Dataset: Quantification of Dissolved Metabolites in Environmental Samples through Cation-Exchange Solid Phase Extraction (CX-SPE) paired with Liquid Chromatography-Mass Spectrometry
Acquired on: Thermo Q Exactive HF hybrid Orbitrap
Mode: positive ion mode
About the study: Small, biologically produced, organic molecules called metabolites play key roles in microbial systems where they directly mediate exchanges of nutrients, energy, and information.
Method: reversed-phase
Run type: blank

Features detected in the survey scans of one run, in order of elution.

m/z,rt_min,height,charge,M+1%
371.262,0.79,3.2e5,-,-
338.952,0.79,3.0e5,-,-
160.019,0.79,3.0e5,-,-
162.985,0.79,2.9e5,-,-
220.914,0.79,2.8e5,-,-
311.936,0.79,2.7e5,-,-
170.961,0.79,2.7e5,-,-
360.886,0.79,2.6e5,-,-
188.050,0.79,2.5e5,-,-
197.500,0.79,2.4e5,-,-
342.920,0.79,2.2e5,-,-
238.992,0.79,1.4e5,-,-
255.938,0.79,6.0e5,-,-
314.447,0.79,4.8e5,-,-
293.947,0.79,4.6e5,-,-
406.936,0.79,4.4e5,-,-
230.978,0.79,4.3e5,-,-
165.034,0.79,4.3e5,-,-
553.886,0.79,4.1e5,-,-
311.958,0.79,3.9e5,-,-
347.940,0.79,3.9e5,-,-
424.902,0.79,3.8e5,-,-
209.993,0.79,3.8e5,-,-
377.265,0.79,3.3e5,-,-
400.273,0.79,3.2e5,-,-
500.872,0.79,3.0e5,-,-
112.062,0.79,3.0e5,-,-
131.930,0.79,2.9e5,-,-
574.400,0.79,2.7e5,-,-
248.909,0.79,2.7e5,-,-
189.959,0.79,2.6e5,-,-
358.434,0.79,2.4e5,-,-
426.898,0.79,2.2e5,-,-
396.907,0.79,2.1e5,-,-
141.091,0.79,2.0e5,-,-
215.935,0.79,2.0e5,-,-
274.908,0.79,1.7e5,-,-
576.889,0.80,5.9e5,-,-
524.399,0.80,5.1e5,-,-
235.659,0.80,4.8e5,-,-
317.451,0.80,3.7e5,-,-
173.995,0.80,3.5e5,-,-
161.998,0.80,3.3e5,-,-
242.486,0.80,3.3e5,-,-
390.940,0.80,2.8e5,-,-
136.524,0.80,2.5e5,-,-
361.951,0.80,2.4e5,-,-
148.039,0.80,2.3e5,-,-
127.076,0.80,2.3e5,-,-
454.893,0.80,2.0e5,-,-
388.925,0.80,2.0e5,-,-
103.010,0.80,1.7e5,-,-
532.902,0.80,5.1e5,-,-
174.954,0.80,4.5e5,-,-
375.606,0.80,3.9e5,-,-
130.967,0.80,3.7e5,-,-
530.390,0.80,3.6e5,-,-
348.958,0.80,3.6e5,-,-
215.479,0.80,3.2e5,-,-
558.407,0.80,2.9e5,-,-
491.889,0.80,2.6e5,-,-
296.938,0.80,2.6e5,-,-
245.447,0.80,2.5e5,-,-
281.003,0.80,2.4e5,-,-
149.015,0.80,2.3e5,-,-
442.868,0.80,1.8e5,-,-
186.034,0.81,4.1e5,-,-
370.914,0.81,2.6e5,-,-
221.017,0.81,2.2e5,-,-
185.490,0.81,2.2e5,-,-
367.440,0.81,2.0e5,-,-
149.941,0.81,4.4e5,-,-
558.879,0.81,4.2e5,-,-
265.008,0.81,3.8e5,-,-
127.045,0.81,3.6e5,-,-
505.887,0.81,2.5e5,-,-
313.938,0.81,2.4e5,-,-
164.030,0.81,2.2e5,-,-
337.450,0.81,2.2e5,-,-
259.033,0.81,2.1e5,-,-
376.953,0.82,5.6e5,-,-
148.977,0.82,5.3e5,-,-
111.021,0.82,4.3e5,-,-
156.987,0.82,3.9e5,-,-
480.892,0.82,2.5e5,-,-
150.976,0.82,2.2e5,-,-
357.944,0.82,2.2e5,-,-
283.972,0.82,2.0e5,-,-
195.979,0.82,1.5e5,-,-
96.045,0.82,5.2e5,-,-
206.474,0.82,3.3e5,-,-
581.881,0.82,3.2e5,-,-
333.437,0.82,2.4e5,-,-
169.977,0.82,2.1e5,-,-
535.405,0.83,3.5e5,-,-
245.977,0.83,2.3e5,-,-
102.536,0.83,2.2e5,-,-
319.440,0.83,1.9e5,-,-
139.029,0.83,1.7e5,-,-
247.501,0.83,1.5e5,-,-
193.004,0.83,1.4e5,-,-
213.045,0.83,3.5e5,-,-
151.018,0.83,3.5e5,-,-
271.972,0.83,2.9e5,-,-
294.982,0.83,2.6e5,-,-
189.045,0.83,2.2e5,-,-
175.030,0.83,1.8e5,-,-
146.039,0.84,5.4e5,-,-
161.003,0.84,3.0e5,-,-
392.962,0.84,2.7e5,-,-
163.046,0.84,2.2e5,-,-
157.488,0.84,1.9e5,-,-
175.050,0.84,1.8e5,-,-
139.075,0.84,1.7e5,-,-
159.055,0.84,1.6e5,-,-
335.939,0.84,1.3e5,-,-
104.009,0.84,5.8e5,-,-
229.490,0.84,3.7e5,-,-
283.933,0.84,3.6e5,-,-
150.521,0.84,3.1e5,-,-
190.482,0.84,2.5e5,-,-
190.066,0.84,2.5e5,-,-
149.014,0.84,2.4e5,-,-
285.929,0.84,2.1e5,-,-
112.076,0.84,1.5e5,-,-
201.990,0.85,4.9e5,-,-
224.965,0.85,4.9e5,-,-
156.024,0.85,4.1e5,-,-
129.052,0.85,2.7e5,-,-
294.448,0.85,2.4e5,-,-
184.019,0.85,2.2e5,-,-
265.910,0.85,2.0e5,-,-
314.962,0.85,1.9e5,-,-
104.018,0.85,1.7e5,-,-
434.931,0.85,6.2e5,-,-
222.529,0.85,4.6e5,-,-
284.972,0.85,4.1e5,-,-
250.461,0.85,3.8e5,-,-
131.005,0.85,3.7e5,-,-
294.000,0.85,3.4e5,-,-
173.022,0.85,3.4e5,-,-
252.974,0.85,3.0e5,-,-
133.008,0.85,3.0e5,-,-
310.434,0.85,2.7e5,-,-
192.160,0.85,2.0e5,-,-
127.075,0.85,1.8e5,-,-
218.061,0.85,1.8e5,-,-
123.965,0.85,1.8e5,-,-
99.532,0.85,1.7e5,-,-
158.520,0.85,1.7e5,-,-
207.008,0.85,1.6e5,-,-
325.080,0.85,1.6e5,-,-
172.032,0.85,1.5e5,-,-
172.977,0.85,1.4e5,-,-
338.930,0.86,5.1e5,-,-
264.459,0.86,5.1e5,-,-
402.946,0.86,4.8e5,-,-
317.091,0.86,3.7e5,-,-
324.432,0.86,3.4e5,-,-
330.948,0.86,1.9e5,-,-
173.039,0.86,1.9e5,-,-
491.889,0.86,1.7e5,-,-
218.529,0.86,1.6e5,-,-
330.942,0.86,6.0e5,-,-
99.081,0.86,2.2e5,-,-
358.434,0.86,1.9e5,-,-
362.956,0.86,1.8e5,-,-
205.029,0.87,4.2e5,-,-
452.897,0.87,3.1e5,-,-
185.490,0.87,2.0e5,-,-
347.441,0.87,2.0e5,-,-
416.920,0.87,1.9e5,-,-
119.683,0.87,1.7e5,-,-
388.925,0.87,1.6e5,-,-
215.994,0.87,1.3e5,-,-
301.429,0.87,2.0e5,-,-
95.086,0.87,2.0e5,-,-
236.977,0.88,5.0e5,-,-
109.102,0.88,1.6e5,-,-
264.972,0.88,3.8e5,-,-
160.023,0.88,2.4e5,-,-
151.938,0.88,1.7e5,-,-
149.003,0.89,4.1e5,-,-
152.014,0.89,2.9e5,-,-
256.000,0.89,2.8e5,-,-
139.029,0.89,1.5e5,-,-
236.072,0.89,6.2e5,-,-
219.048,0.89,4.7e5,-,-
121.008,0.89,4.0e5,-,-
99.004,0.89,3.8e5,-,-
134.118,0.89,2.7e5,-,-
201.993,0.89,2.1e5,-,-
138.055,0.89,2.0e5,-,-
267.509,0.89,1.4e5,-,-
388.913,0.89,1.4e5,-,-
134.003,0.90,5.8e5,-,-
184.969,0.90,4.3e5,-,-
537.894,0.90,4.1e5,-,-
132.102,0.90,3.8e5,-,-
174.985,0.90,3.5e5,-,-
191.013,0.90,3.1e5,-,-
232.040,0.90,2.1e5,-,-
161.039,0.90,2.1e5,-,-
90.948,0.90,2.1e5,-,-
110.009,0.90,1.8e5,-,-
203.013,0.90,1.7e5,-,-
138.091,0.90,5.3e5,-,-
124.040,0.90,4.4e5,-,-
142.123,0.90,3.8e5,-,-
214.029,0.90,3.7e5,-,-
175.018,0.90,3.7e5,-,-
163.018,0.90,3.0e5,-,-
179.050,0.90,2.8e5,-,-
221.024,0.90,2.5e5,-,-
134.039,0.90,2.4e5,-,-
126.998,0.90,2.3e5,-,-
444.915,0.90,1.5e5,-,-
209.006,0.91,5.8e5,-,-
128.019,0.91,5.4e5,-,-
232.022,0.91,4.0e5,-,-
158.154,0.91,3.1e5,-,-
268.967,0.91,3.0e5,-,-
126.972,0.91,2.5e5,-,-
152.071,0.91,2.5e5,-,-
149.016,0.91,2.4e5,-,-
145.008,0.91,1.7e5,-,-
106.008,0.91,1.7e5,-,-
144.138,0.91,5.3e5,-,-
219.036,0.91,4.4e5,-,-
91.055,0.91,3.8e5,-,-
264.995,0.91,3.8e5,-,-
309.949,0.91,3.6e5,-,-
238.010,0.91,3.5e5,-,-
137.082,0.91,3.0e5,-,-
294.985,0.91,2.4e5,-,-
216.045,0.91,2.4e5,-,-
177.010,0.91,2.0e5,-,-
143.107,0.91,1.6e5,-,-
245.036,0.92,6.2e5,-,-
176.972,0.92,6.0e5,-,-
235.007,0.92,5.5e5,-,-
310.956,0.92,5.3e5,-,-
251.021,0.92,4.5e5,-,-
99.018,0.92,3.9e5,-,-
174.149,0.92,3.4e5,-,-
322.070,0.92,2.5e5,-,-
200.972,0.92,2.1e5,-,-
170.027,0.92,2.0e5,-,-
229.044,0.92,5.1e5,-,-
166.086,0.92,4.0e5,-,-
185.034,0.92,3.2e5,-,-
206.054,0.92,2.8e5,-,-
316.974,0.92,2.6e5,-,-
149.023,0.92,2.5e5,-,-
342.442,0.92,2.3e5,-,-
188.050,0.92,2.0e5,-,-
174.993,0.92,1.5e5,-,-
158.107,0.92,1.3e5,-,-
233.043,0.93,3.8e5,-,-
192.016,0.93,3.6e5,-,-
207.008,0.93,3.1e5,-,-
271.012,0.93,3.0e5,-,-
120.981,0.93,3.0e5,-,-
201.004,0.93,2.5e5,-,-
505.887,0.93,2.2e5,-,-
275.076,0.93,1.8e5,-,-
235.039,0.93,6.1e5,-,-
251.959,0.93,5.3e5,-,-
235.049,0.93,5.1e5,-,-
327.002,0.93,4.7e5,-,-
184.946,0.93,4.1e5,-,-
122.060,0.93,3.7e5,-,-
99.513,0.93,3.1e5,-,-
317.018,0.93,3.0e5,-,-
187.058,0.93,2.3e5,-,-
187.018,0.93,2.2e5,-,-
200.014,0.93,1.8e5,-,-
209.021,0.94,3.2e5,-,-
204.951,0.94,2.6e5,-,-
182.032,0.94,1.5e5,-,-
99.045,0.94,1.9e5,-,-
121.030,0.94,1.8e5,-,-
253.063,0.94,1.8e5,-,-
96.961,0.94,1.6e5,-,-
112.018,0.94,1.5e5,-,-
235.980,0.94,1.4e5,-,-
229.065,0.95,2.9e5,-,-
535.405,0.95,2.6e5,-,-
115.964,0.95,2.2e5,-,-
233.100,0.95,2.1e5,-,-
188.563,0.95,2.0e5,-,-
329.930,0.95,1.9e5,-,-
141.091,0.95,1.9e5,-,-
95.086,0.95,1.5e5,-,-
334.908,0.95,1.2e5,-,-
215.089,0.95,5.6e5,-,-
302.064,0.95,5.2e5,-,-
212.050,0.95,2.3e5,-,-
217.029,0.95,2.3e5,-,-
251.915,0.95,1.8e5,-,-
248.035,0.95,1.6e5,-,-
185.490,0.95,1.4e5,-,-
162.009,0.95,1.3e5,-,-
109.076,0.96,3.5e5,-,-
205.065,0.96,3.5e5,-,-
187.993,0.96,2.1e5,-,-
158.520,0.96,1.7e5,-,-
184.986,0.96,1.7e5,-,-
337.602,0.96,3.2e5,-,-
255.955,0.96,1.7e5,-,-
230.070,0.96,1.7e5,-,-
186.943,0.96,1.5e5,-,-
259.933,0.96,1.4e5,-,-
103.011,0.96,1.4e5,-,-
195.044,0.96,1.2e5,-,-
128.107,0.97,5.8e5,-,-
309.034,0.97,5.2e5,-,-
343.605,0.97,3.7e5,-,-
203.050,0.97,2.7e5,-,-
99.532,0.97,2.6e5,-,-
355.947,0.97,2.5e5,-,-
263.654,0.97,2.0e5,-,-
200.972,0.97,1.6e5,-,-
267.508,0.97,1.5e5,-,-
197.500,0.97,1.5e5,-,-
119.040,0.97,1.4e5,-,-
333.062,0.97,1.4e5,-,-
284.972,0.97,3.2e5,-,-
242.967,0.97,2.7e5,-,-
275.967,0.97,2.3e5,-,-
196.016,0.97,1.9e5,-,-
323.926,0.97,1.8e5,-,-
200.027,0.97,1.7e5,-,-
264.991,0.97,1.6e5,-,-
110.522,0.97,1.5e5,-,-
164.030,0.97,1.5e5,-,-
115.076,0.97,1.4e5,-,-
358.936,0.98,3.7e5,-,-
323.967,0.98,3.5e5,-,-
233.967,0.98,2.5e5,-,-
370.915,0.98,1.4e5,-,-
273.464,0.98,5.1e5,-,-
128.951,0.98,4.1e5,-,-
114.972,0.98,3.7e5,-,-
208.955,0.98,3.1e5,-,-
245.977,0.98,2.6e5,-,-
303.454,0.98,2.4e5,-,-
173.039,0.98,2.4e5,-,-
400.272,0.98,2.4e5,-,-
378.948,0.98,1.9e5,-,-
553.886,0.98,1.8e5,-,-
347.435,0.98,1.7e5,-,-
125.060,0.98,1.3e5,-,-
156.991,0.98,1.3e5,-,-
226.987,0.99,4.5e5,-,-
225.996,0.99,4.4e5,-,-
265.983,0.99,3.8e5,-,-
237.989,0.99,3.4e5,-,-
269.657,0.99,2.5e5,-,-
235.659,0.99,2.4e5,-,-
229.490,0.99,2.3e5,-,-
234.469,0.99,2.2e5,-,-
194.508,0.99,1.8e5,-,-
319.440,0.99,1.8e5,-,-
356.280,0.99,1.7e5,-,-
191.983,0.99,1.7e5,-,-
113.060,0.99,1.6e5,-,-
176.956,0.99,1.6e5,-,-
215.994,0.99,1.5e5,-,-
91.028,0.99,1.4e5,-,-
186.978,0.99,1.4e5,-,-
185.165,0.99,5.8e5,-,-
240.985,0.99,5.7e5,-,-
361.616,0.99,5.6e5,-,-
201.034,0.99,5.1e5,-,-
375.292,0.99,2.8e5,-,-
341.937,0.99,2.3e5,-,-
347.940,0.99,2.0e5,-,-
225.964,0.99,1.8e5,-,-
454.893,0.99,1.6e5,-,-
227.983,0.99,1.5e5,-,-
249.334,1.00,4.4e5,-,-
184.947,1.00,2.6e5,-,-
229.477,1.00,2.3e5,-,-
200.165,1.00,2.2e5,-,-
308.446,1.00,2.0e5,-,-
297.012,1.00,1.6e5,-,-
572.876,1.00,1.5e5,-,-
113.006,1.00,1.4e5,-,-
184.003,1.00,1.3e5,-,-
190.998,1.00,2.3e5,-,-
271.972,1.00,2.0e5,-,-
124.076,1.00,1.4e5,-,-
391.285,1.00,1.3e5,-,-
175.050,1.00,1.2e5,-,-
369.288,1.01,3.9e5,-,-
185.024,1.01,2.3e5,-,-
394.269,1.01,2.1e5,-,-
136.022,1.01,1.9e5,-,-
277.329,1.01,1.9e5,-,-
